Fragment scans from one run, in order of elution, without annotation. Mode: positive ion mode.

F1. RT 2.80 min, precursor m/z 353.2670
353.263   999
232.981   401
293.003   308
250.996   188
148.891   141
311.014   43
146.870   24
172.924   11

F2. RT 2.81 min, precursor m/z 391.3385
149.022   999
197.038   287
195.035   280
373.059   210
123.118   195
167.032   176
330.973   118
251.050   110
221.007   93
196.039   81
330.928   76
113.134   68
81.072   67
354.786   65
116.969   55
178.957   46
149.115   42
385.366   41

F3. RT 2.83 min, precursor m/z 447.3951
447.393   999
195.035   562
253.090   459
374.302   300
371.055   100
59.063   97
389.063   92
116.969   75
123.115   50
134.976   31
280.965   22
308.256   19
253.118   17
298.965   15
81.075   14
152.992   14
374.341   13
346.299   12

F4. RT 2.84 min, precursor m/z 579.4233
519.252   999
579.422   830
476.207   308
385.397   273
458.188   256
570.912   238
195.038   107
494.223   88
220.960   65
476.251   54
476.186   50
250.970   49
458.795   45
463.417   40
384.397   37
537.270   29
133.082   29
501.234   28

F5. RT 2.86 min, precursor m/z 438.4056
239.149   999
438.406   713
421.351   399
59.063   284
89.061   283
133.088   143
177.112   132
364.192   126
218.158   73
195.031   46
75.054   43
149.019   40
57.070   37
219.159   37
116.966   36

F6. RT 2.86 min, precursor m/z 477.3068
477.303   999
312.322   404
294.318   380
195.035   213
356.991   192
59.063   165
196.047   107

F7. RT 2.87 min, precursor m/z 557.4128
557.413   999
499.386   321
133.088   260
548.892   245
357.344   168
374.094   116
458.203   95
177.112   92
372.104   86
89.059   80
378.826   52
358.074   51
496.269   45
224.064   40
540.412   31
476.205   29
452.978   28
392.926   26

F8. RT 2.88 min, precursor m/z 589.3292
527.265   999
395.080   640
528.205   565
589.324   528
201.044   345
59.063   140
545.282   122
219.058   97
526.267   90
524.600   90
217.014   77
529.258   70
526.248   60
477.971   57
443.227   55
195.038   55
395.059   43

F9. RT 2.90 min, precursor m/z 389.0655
195.035   999
116.969   316
371.055   205
389.065   81
134.979   40

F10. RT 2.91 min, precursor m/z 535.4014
526.885   999
195.036   462
256.964   447
394.332   346
441.977   293
439.128   292
394.353   207
116.967   75
89.062   33
58.070   27

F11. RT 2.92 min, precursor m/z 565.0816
371.055   999
195.037   265
329.005   131
504.271   99
310.995   99
565.086   63
443.220   57
461.233   46
504.775   30
116.967   28
505.279   28
353.045   24

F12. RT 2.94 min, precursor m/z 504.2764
504.281   999
443.220   510
461.236   214
161.961   44
479.249   26
118.916   19
387.194   18
176.958   13

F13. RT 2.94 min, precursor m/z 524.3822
524.376   999
466.328   260
339.287   125
184.072   108
506.351   95
59.064   92
492.349   69
443.223   66
104.109   58
504.285   53
439.137   41
488.303   26
195.032   24
294.316   18
506.272   18
320.330   14
135.116   14
434.302   14

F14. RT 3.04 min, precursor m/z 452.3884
452.390   999
239.151   832
435.366   463
133.084   289
343.313   144
285.263   144
89.063   118
59.063   102
343.330   70
435.323   69
417.347   58
195.036   53
337.271   52
271.946   47
151.099   46
149.028   46
139.116   45
221.135   42

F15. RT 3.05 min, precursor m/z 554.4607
371.102   999
355.070   683
223.064   272
281.052   200
267.000   148
537.151   80
207.032   70
297.083   59
519.138   50
285.010   45
299.064   38
225.042   36
341.019   32
445.116   24
73.049   23
429.088   22
503.110   20

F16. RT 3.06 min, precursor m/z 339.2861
158.996   999
256.963   550
98.976   458
219.024   371
219.056   244
218.930   186
177.012   153
174.939   127
279.232   126
159.034   105
278.960   105
260.959   101
116.985   95
322.265   90
279.028   84
279.047   84
274.986   83
257.000   80

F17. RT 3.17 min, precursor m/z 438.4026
239.148   999
421.352   437
133.088   173
59.062   165
89.059   161
385.344   92
195.035   89
177.114   84
403.246   67
403.338   67
338.202   62
151.102   59
256.968   52
385.310   47
149.031   47
257.970   40
421.270   39
396.078   38

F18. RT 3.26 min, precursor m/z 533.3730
533.366   999
59.064   149
441.995   64
474.965   59
471.274   15
195.040   9

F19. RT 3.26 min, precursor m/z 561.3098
217.018   999
561.306   285
367.279   145

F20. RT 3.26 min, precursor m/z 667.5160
667.517   999
323.227   452
607.491   420
341.234   225
309.209   160
625.499   80
327.213   75
383.244   67
195.034   14
383.226   10

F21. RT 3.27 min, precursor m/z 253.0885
195.037   999
116.969   729
59.064   404
253.091   90
134.978   63
88.938   27
114.952   26
152.989   26

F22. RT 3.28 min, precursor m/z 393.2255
376.255   999
217.018   964
149.021   650
352.303   404
59.063   362
351.001   291
352.323   287
195.036   260
351.298   233
234.197   190
123.119   155
271.932   154
181.116   125
332.950   113
137.099   109
98.978   62
95.089   61
71.087   52

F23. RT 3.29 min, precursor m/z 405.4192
405.419   999
345.215   67
237.229   44
195.033   32
368.805   19
323.217   13
323.235   13
279.150   12
69.050   12
363.213   9
95.087   7
195.026   7

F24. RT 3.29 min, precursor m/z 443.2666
323.224   999
443.272   418
341.240   368
309.207   322
383.245   184
327.219   164
401.262   64
383.265   36

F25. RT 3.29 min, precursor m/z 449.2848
367.279   999
449.288   489
389.269   320
104.991   122
423.277   98
389.245   78
407.281   64
195.035   44
367.303   30
315.232   28

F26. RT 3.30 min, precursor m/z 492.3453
325.216   999
492.342   598
475.296   572
363.173   432
269.153   383
419.233   291
307.110   184
175.110   184
251.050   122
213.093   99
163.111   71
432.266   53
307.141   50
419.266   39
434.283   30
320.333   23

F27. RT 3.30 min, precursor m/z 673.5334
329.243   999
673.534   685
367.282   171
367.298   70
613.496   43
389.268   31
389.249   28
631.528   26
329.988   25

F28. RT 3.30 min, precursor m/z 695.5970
351.308   999
411.043   441
695.591   421
217.018   250
351.254   88
329.236   75
350.307   66
635.486   59
591.323   57
617.195   29

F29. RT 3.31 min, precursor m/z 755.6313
755.637   999
411.045   522
217.017   234
695.498   169
561.454   110
411.245   104
329.244   84
471.260   56
323.230   28
738.616   21
561.489   18
695.302   14
675.462   13
59.065   12

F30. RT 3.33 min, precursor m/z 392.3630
59.063   999
351.306   462
271.940   231
234.205   205
149.023   187
150.027   153
250.202   103
123.115   87
233.194   73
380.075   68
364.314   67
339.149   64
204.195   50
357.320   33
332.301   32
198.054   25

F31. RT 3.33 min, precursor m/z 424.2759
323.227   999
237.143   346
424.277   327
341.239   321
149.020   226
195.038   145
239.162   72
196.031   65
133.084   53

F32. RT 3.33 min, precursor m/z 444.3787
444.377   999
59.063   772
324.228   108
342.236   87
250.176   68
384.251   51
342.252   49
402.251   47
323.218   37
341.243   32
309.215   26
310.219   21
323.232   16

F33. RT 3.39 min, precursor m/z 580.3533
195.035   999
184.072   361
562.409   161
116.971   140
185.075   115
186.078   79
561.393   69
104.110   52
125.001   41
522.377   33
518.294   33
492.207   32
86.098   20

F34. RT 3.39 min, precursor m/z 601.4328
542.334   999
413.324   408
543.357   224
481.203   171
541.231   168
481.222   163
495.186   145
541.355   118
499.222   105
463.295   101
541.274   101
59.061   93
541.312   84
471.211   83
584.363   70
522.254   66
414.932   59
540.933   51

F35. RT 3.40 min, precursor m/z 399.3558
299.163   999
338.966   797
59.063   496
199.073   494
381.309   456
274.976   223
256.960   199
356.977   156
98.975   144
214.957   121
381.318   121
213.125   121
331.198   113
173.095   82
382.395   81
123.118   80
311.319   73
101.098   62

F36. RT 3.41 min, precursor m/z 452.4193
239.151   999
435.363   537
59.065   324
133.085   271
89.061   55
177.112   54
332.032   49
417.344   28
375.222   26

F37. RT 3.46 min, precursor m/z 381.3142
381.312   999
363.303   487
172.943   290
260.980   193
321.005   177
227.143   172
209.134   170
200.969   170
195.038   136
240.983   132
238.999   119
278.971   111
241.159   102
364.311   99
216.958   88
237.159   87
261.029   85
218.982   80

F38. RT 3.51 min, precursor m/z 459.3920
459.391   999
59.062   593
338.968   151
294.949   93
441.329   68
399.238   65
399.190   52
399.227   52
397.000   52
393.304   51
336.996   48
276.951   43
338.914   36
314.973   34

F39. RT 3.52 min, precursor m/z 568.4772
568.474   999
551.456   369
133.086   116
508.385   61
196.036   50
180.120   48
177.113   48
508.246   40
184.074   37
89.058   34
195.029   25
116.965   19
59.068   14
195.039   13
185.077   12
59.062   12
71.092   8

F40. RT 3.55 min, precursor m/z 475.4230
402.332   999
393.294   895
414.944   266
363.170   199
123.119   174
313.205   139
419.227   107
251.053   83
295.194   45

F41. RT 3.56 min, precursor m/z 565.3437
371.053   999
195.036   816
329.003   188
310.993   128
116.968   101
461.250   78
237.084   28
371.081   26
152.989   22

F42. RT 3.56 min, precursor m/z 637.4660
637.466   999
475.424   123
628.948   123
133.087   78
577.261   72
353.218   57
177.111   50

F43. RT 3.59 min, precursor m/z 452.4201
239.149   999
435.360   522
133.086   353
89.064   253
59.061   210
393.293   162
417.333   71
357.294   66
311.258   62
435.303   49
417.365   48
435.285   42
271.947   38
239.180   36
177.111   31
59.072   27
399.332   23

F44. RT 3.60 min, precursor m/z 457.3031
396.993   999
457.297   684
232.981   403
314.991   369
256.973   317
293.000   282
323.226   261
316.977   252
396.940   237
333.004   217
59.062   198
311.018   122
292.987   113
397.309   105
374.942   102
335.903   97
251.004   84
422.341   81

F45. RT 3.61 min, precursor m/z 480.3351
480.332   999
463.399   525
339.290   279
451.294   178
281.053   148
422.298   85
223.066   73
463.143   73
89.061   68
239.144   65
177.109   41
297.077   39
371.097   39
422.321   35
372.970   34
297.085   29
450.285   29
445.116   29

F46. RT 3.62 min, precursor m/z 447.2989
447.298   999
195.036   620
253.089   341
389.224   120
116.968   104
432.263   97
280.969   97
430.273   87
391.234   83
59.064   81
245.160   81
230.151   64
254.978   57
202.120   56
230.163   56
389.069   47
347.177   45
188.107   38

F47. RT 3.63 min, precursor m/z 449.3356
59.064   999
238.944   249
195.034   130
405.036   112
254.990   89
245.162   87
391.225   74
342.908   69
116.967   60
256.980   60
318.977   33

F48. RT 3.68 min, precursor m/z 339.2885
251.237   999
279.230   767
339.285   614
158.996   467
98.976   232
219.014   223
256.963   158
219.052   138
159.032   99
177.002   65
279.082   60
279.034   54
195.045   52
279.024   45
114.960   44
256.984   43
133.101   41
81.072   39

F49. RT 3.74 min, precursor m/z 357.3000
217.019   999
340.289   774
253.144   734
59.063   715
340.359   697
213.189   613
296.955   578
357.296   423
357.304   396
250.188   376
297.287   289
294.938   288
274.930   278
254.151   268
234.960   257
194.970   234
296.999   217
254.945   201

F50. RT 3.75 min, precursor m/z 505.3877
505.389   999
496.877   828
133.086   143
89.061   128
177.112   127
447.302   124
362.217   101
59.066   88
370.740   71
503.306   58
195.033   55
488.365   45
57.072   45
447.398   34
221.138   33
400.966   33
384.961   32
487.335   27

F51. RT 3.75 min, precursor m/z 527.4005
527.402   999
518.888   477
133.084   153
89.063   93
392.744   89
221.139   78
177.114   78
510.374   76
327.199   64
341.343   49
459.283   37
495.364   29
133.095   27
384.257   25
384.234   21
85.100   17
155.176   16
378.987   15

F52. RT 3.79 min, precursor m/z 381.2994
381.299   999
172.941   141
260.974   112
214.959   94
238.996   79
298.950   78
259.002   76
232.999   67
320.995   66
218.982   65
261.026   56
260.956   48
278.973   46
278.998   46
364.295   42
216.971   41
321.058   40
195.118   37

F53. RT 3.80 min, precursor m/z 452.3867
239.148   999
409.418   945
435.287   797
435.361   593
366.379   303
59.063   275
169.027   264
133.090   248
348.324   243
417.329   199
364.359   178
435.401   136
89.060   134
349.319   121
177.112   113
70.067   105
349.333   91
323.123   88

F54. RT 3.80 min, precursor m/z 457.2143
457.213   999
246.103   486
396.987   201
440.184   112
442.183   76
256.960   75
293.001   53
232.985   51
247.113   49
314.988   48
142.064   47
337.160   46
250.993   34
210.104   33
323.225   33
196.083   30
334.138   29
219.086   26

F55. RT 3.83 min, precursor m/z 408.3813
149.024   999
391.351   780
408.380   426
391.284   414
167.031   289
320.298   260
303.948   169
195.123   105
113.134   92
373.307   83
347.953   60
195.033   60
250.170   51
133.090   50
57.071   33
250.180   26
121.029   24
95.088   21

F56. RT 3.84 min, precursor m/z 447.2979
195.037   999
447.293   759
253.089   716
389.061   256
371.055   224
59.063   203
188.101   146
203.115   126
389.216   93
324.326   85
230.149   72
216.141   61
231.148   54
230.161   54
116.966   49
401.232   47
387.033   46
306.181   41

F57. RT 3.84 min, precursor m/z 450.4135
347.317   999
433.386   501
450.416   390
151.094   205
89.060   152
133.083   137
407.980   137
59.062   112
433.217   106
433.417   106
329.959   31

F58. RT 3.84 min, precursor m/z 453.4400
453.446   999
259.064   483
410.418   405
240.152   272
59.062   166
435.295   152
239.157   113
438.274   76
400.325   73
217.011   54
217.025   54
70.064   46
70.072   30

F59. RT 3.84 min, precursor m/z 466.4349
343.015   999
448.319   857
59.062   207
195.032   188

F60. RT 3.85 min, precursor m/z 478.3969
478.401   999
184.070   173
420.288   139
405.361   137
376.309   99
371.107   65
123.120   38

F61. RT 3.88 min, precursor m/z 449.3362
59.063   999
449.330   385
389.251   352
388.959   279
347.088   151
387.233   133
363.002   115
326.935   110
323.017   109
114.091   86
197.038   85
389.233   80
282.887   68
194.962   56
238.948   52
282.943   34
214.964   30
196.905   28

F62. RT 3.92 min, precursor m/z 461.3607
461.361   999
452.850   871
444.364   471
442.940   313
195.031   208
153.050   184
444.349   157
400.958   149
89.060   140
321.223   133
133.083   129
444.327   78
318.201   66
294.993   64

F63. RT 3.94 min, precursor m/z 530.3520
195.037   999
530.354   237
116.968   177
470.113   40
495.417   20

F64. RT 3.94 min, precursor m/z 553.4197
553.421   999
432.984   122
384.826   115
217.018   103
59.062   79
518.420   19

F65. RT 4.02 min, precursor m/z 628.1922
371.101   999
355.068   962
628.193   483
445.119   259
223.064   235
281.051   172
341.018   162
429.088   159
266.999   158
297.081   77
593.161   61
207.032   55
285.010   49
611.163   49
299.061   36
241.075   31
359.031   29
225.039   26

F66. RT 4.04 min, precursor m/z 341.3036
253.251   999
324.329   946
281.250   852
341.301   402
307.295   265
81.071   200
247.046   143
263.241   131
97.103   119
152.064   112
57.073   107
265.060   98
235.238   93
157.113   76
289.287   69
71.085   68
165.069   65
161.849   51

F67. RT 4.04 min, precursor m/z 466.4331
466.435   999
448.320   490
343.015   321
59.064   267
294.317   99

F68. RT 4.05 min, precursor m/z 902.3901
885.362   999
767.286   143
807.318   114
902.388   107
689.241   55
649.210   46
887.312   31
882.519   24

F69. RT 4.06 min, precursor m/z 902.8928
885.361   999
886.365   370
767.287   123
807.318   93
689.240   51
649.208   40
768.289   24
902.894   21

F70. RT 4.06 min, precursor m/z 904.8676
887.371   999
885.365   163
769.294   68
809.324   57
886.366   55
888.370   51
904.870   35
768.291   31

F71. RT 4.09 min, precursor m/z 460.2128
460.210   999
119.087   881
377.054   603
345.125   192
455.103   177
91.059   152
209.023   120
197.040   116
194.115   87
357.133   78
337.021   76
91.052   69
417.087   42
397.153   41
268.155   34

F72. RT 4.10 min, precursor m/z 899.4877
891.380   999
891.363   983
891.416   216
891.336   133

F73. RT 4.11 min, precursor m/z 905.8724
888.375   999
886.366   288
885.363   267
887.372   141
905.871   108
770.298   54
810.328   41
769.291   39
768.289   21

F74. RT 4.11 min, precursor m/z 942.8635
904.335   999
942.857   543
885.371   500
552.409   164
888.375   116
908.360   62
908.396   59
909.353   54
908.332   54
907.335   49
887.397   48
886.363   48
552.432   38
59.064   34
767.279   27

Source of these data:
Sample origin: Mus musculus
Run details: material: Sciatic Nerve; genotype: db/m control; method: positive ion mode; health: control
Dataset: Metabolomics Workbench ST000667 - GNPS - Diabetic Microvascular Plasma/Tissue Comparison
